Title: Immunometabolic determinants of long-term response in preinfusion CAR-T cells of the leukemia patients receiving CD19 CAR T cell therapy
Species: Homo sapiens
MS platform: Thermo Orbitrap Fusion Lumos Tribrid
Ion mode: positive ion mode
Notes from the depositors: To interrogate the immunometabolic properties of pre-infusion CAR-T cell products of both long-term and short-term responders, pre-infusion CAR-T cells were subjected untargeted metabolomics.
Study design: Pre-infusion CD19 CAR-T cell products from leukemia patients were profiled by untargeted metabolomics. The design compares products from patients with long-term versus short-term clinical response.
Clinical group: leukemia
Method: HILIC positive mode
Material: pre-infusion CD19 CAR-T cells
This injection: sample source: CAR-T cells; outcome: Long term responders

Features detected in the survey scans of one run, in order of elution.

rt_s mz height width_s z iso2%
35 73.076 1.3e5 38 - -
35 76.039 1.3e6 4 - -
35 137.082 1.2e6 6 - -
35 93.021 1.2e6 6 - -
35 74.060 1.0e6 17 - -
35 103.087 8.2e5 59 - -
35 192.124 7.5e5 22 - -
35 184.108 3.7e5 47 - -
35 139.098 3.2e5 23 - -
35 99.068 2.9e5 6 - -
35 144.077 2.8e5 18 - -
35 209.103 2.0e5 26 - -
35 100.087 1.4e5 47 - -
35 126.055 1.4e5 31 - -
35 162.086 1.4e5 14 - -
35 94.053 1.2e5 14 - -
35 166.109 1.2e5 12 - -
35 191.112 1.1e5 12 - -
35 157.061 1.0e5 12 - -
36 87.055 6.9e5 60 - -
36 74.098 3.9e5 6 - -
36 111.075 2.2e5 42 - -
36 151.087 2.0e5 46 - -
36 267.135 1.5e5 14 - -
36 205.120 1.4e5 17 - -
36 244.119 1.3e5 21 - -
36 207.138 1.3e5 6 - -
36 203.112 1.3e5 18 - -
36 208.021 1.2e5 11 - -
36 178.286 1.0e5 5 - -
36 171.113 1.3e5 17 - -
36 283.141 1.1e5 11 - -
36 233.115 1.1e5 18 - -
38 217.120 6.9e5 23 - -
38 335.011 2.9e5 2 - -
38 308.186 1.1e5 5 - -
38 380.264 1.1e5 4 - -
38 304.176 1.1e5 6 - -
39 336.202 2.4e5 8 - -
39 397.963 2.1e5 15 - -
39 169.108 2.0e5 34 - -
39 230.004 1.9e5 6 - -
39 178.072 1.4e5 12 - -
39 194.093 1.4e5 8 - -
39 213.113 1.3e5 24 - -
39 139.061 1.2e5 7 - -
39 272.150 1.2e5 7 - -
39 130.061 1.1e5 6 - -
39 392.228 1.1e5 4 - -
40 124.092 3.6e5 5 - -
40 164.093 2.3e5 8 - -
40 340.285 1.2e5 4 - -
40 139.123 1.2e5 25 - -
40 260.150 1.1e5 21 - -
40 186.113 1.1e5 16 - -
40 254.024 1.0e5 6 - -
40 100.063 8.5e5 2 - -
40 155.974 4.2e5 2 - -
40 197.001 3.6e5 4 - -
41 170.092 2.1e5 42 - -
41 217.104 1.4e5 18 - -
41 250.130 1.4e5 15 - -
41 194.104 1.4e5 29 - -
41 178.097 1.1e5 10 - -
42 209.013 5.9e5 13 - -
42 337.143 5.1e5 25 - -
42 124.052 4.8e5 27 - -
42 198.149 4.7e5 34 - -
42 364.142 2.7e5 12 - -
42 283.154 1.2e5 6 - -
42 168.102 1.2e5 14 - -
42 169.966 1.2e5 14 - -
42 182.154 1.0e5 5 - -
42 113.107 1.1e6 21 - -
42 199.001 1.1e6 49 - -
42 288.253 7.2e5 20 - -
42 200.997 3.8e5 49 - -
42 265.163 3.0e5 20 - -
42 346.132 2.9e5 12 - -
42 274.165 1.8e5 21 - -
42 187.108 1.7e5 36 - -
42 166.086 1.6e5 19 - -
42 151.975 1.5e5 7 - -
42 130.086 1.5e5 24 - -
42 106.065 1.5e5 21 - -
42 202.089 1.5e5 6 - -
42 169.002 1.4e5 18 - -
42 344.228 1.3e5 9 - -
42 290.105 1.2e5 6 - -
42 147.055 1.2e5 14 - -
43 111.079 2.5e5 5 - -
43 146.071 1.9e5 14 - -
43 205.108 1.7e5 38 - -
43 173.092 1.5e5 11 - -
43 212.093 1.5e5 11 - -
43 194.140 1.4e5 24 - -
43 242.140 1.3e5 17 - -
43 234.135 1.2e5 20 - -
43 180.113 1.1e5 11 - -
43 138.103 1.3e6 6 - -
43 137.082 1.3e6 11 - -
43 125.071 1.2e6 6 - -
43 85.040 1.1e6 5 - -
43 96.068 9.4e5 3 - -
43 100.063 8.4e5 4 - -
43 165.077 7.6e5 3 - -
43 107.060 7.4e5 3 - -
43 200.093 7.2e5 2 - -
43 135.079 6.9e5 3 - -
43 177.113 6.7e5 6 - -
43 138.066 6.4e5 5 - -
43 121.064 6.3e5 4 - -
43 188.093 5.9e5 43 - -
43 139.074 5.8e5 3 - -
43 120.056 5.5e5 3 - -
43 229.120 4.8e5 21 - -
43 181.108 4.7e5 5 - -
43 243.135 4.7e5 47 - -
43 216.124 4.7e5 3 - -
43 183.088 4.1e5 7 - -
43 149.095 4.0e5 7 - -
43 135.066 3.9e5 35 - -
43 214.109 3.9e5 3 - -
43 220.119 3.7e5 3 - -
43 100.039 3.5e5 9 - -
43 160.074 3.3e5 5 - -
43 147.067 3.1e5 8 - -
43 159.066 2.7e5 12 - -
43 177.077 2.7e5 6 - -
43 173.082 2.6e5 6 - -
43 105.045 2.4e5 3 - -
43 97.063 2.4e5 4 - -
43 204.088 1.7e5 9 - -
43 133.076 1.7e5 10 - -
43 207.124 1.4e5 45 - -
43 257.115 1.3e5 7 - -
43 245.115 1.3e5 6 - -
43 174.090 1.2e5 3 - -
43 239.104 1.2e5 19 - -
44 84.081 1.3e5 11 - -
44 166.109 1.2e5 2 - -
46 174.103 1.3e5 7 - -
46 247.094 7.3e5 10 - -
46 223.133 1.4e5 6 - -
46 230.004 1.4e5 3 - -
46 134.096 1.2e5 7 - -
46 153.102 1.1e5 24 - -
46 214.123 1.1e5 18 - -
46 380.264 1.1e5 5 - -
46 392.228 1.1e5 3 - -
46 197.117 1.0e5 5 - -
47 155.974 8.5e5 3 - -
47 197.001 6.8e5 5 - -
47 214.988 4.6e5 3 - -
47 492.324 4.5e5 3 - -
47 85.078 1.9e5 20 - -
47 177.139 1.8e5 5 - -
47 165.983 1.7e5 13 - -
47 152.101 1.4e5 28 - -
47 137.107 1.2e5 15 - -
47 199.098 1.2e5 7 - -
48 419.235 4.2e5 2 - -
48 74.098 3.1e5 3 - -
48 74.099 2.0e5 9 - -
48 258.206 1.7e5 15 - -
48 197.128 1.3e5 8 - -
48 204.138 1.2e5 11 - -
48 308.186 1.2e5 6 - -
48 300.202 1.1e5 3 - -
48 227.212 1.0e5 3 - -
48 610.184 7.2e5 7 1 -
48 536.165 6.1e5 9 - -
48 616.478 4.2e5 2 - -
48 679.363 3.3e5 2 - -
48 630.494 2.4e5 4 - -
48 152.107 1.5e5 53 - -
48 154.123 1.4e5 9 - -
48 115.123 1.0e5 5 - -
49 638.337 1.2e6 4 1 -
49 694.399 5.6e5 2 - -
49 178.284 5.1e5 5 - -
49 684.203 1.7e5 7 - -
49 685.204 1.3e5 5 - -
49 88.039 1.1e5 4 - -
49 135.117 1.0e5 7 - -
49 686.202 1.0e5 4 - -
49 124.092 3.2e5 5 - -
49 239.114 1.4e5 7 - -
50 736.542 1.0e5 5 - -
50 531.408 1.2e6 5 1 -
50 548.301 1.2e6 4 1 -
50 663.453 1.1e6 4 1 -
50 581.243 1.1e6 3 1 -
50 70.811 9.7e5 2 - -
50 251.047 9.3e5 2 - -
50 371.101 7.5e5 4 1 -
50 695.358 7.1e5 4 1 -
50 355.070 5.0e5 3 - -
50 70.813 4.8e5 2 - -
50 72.703 4.7e5 2 - -
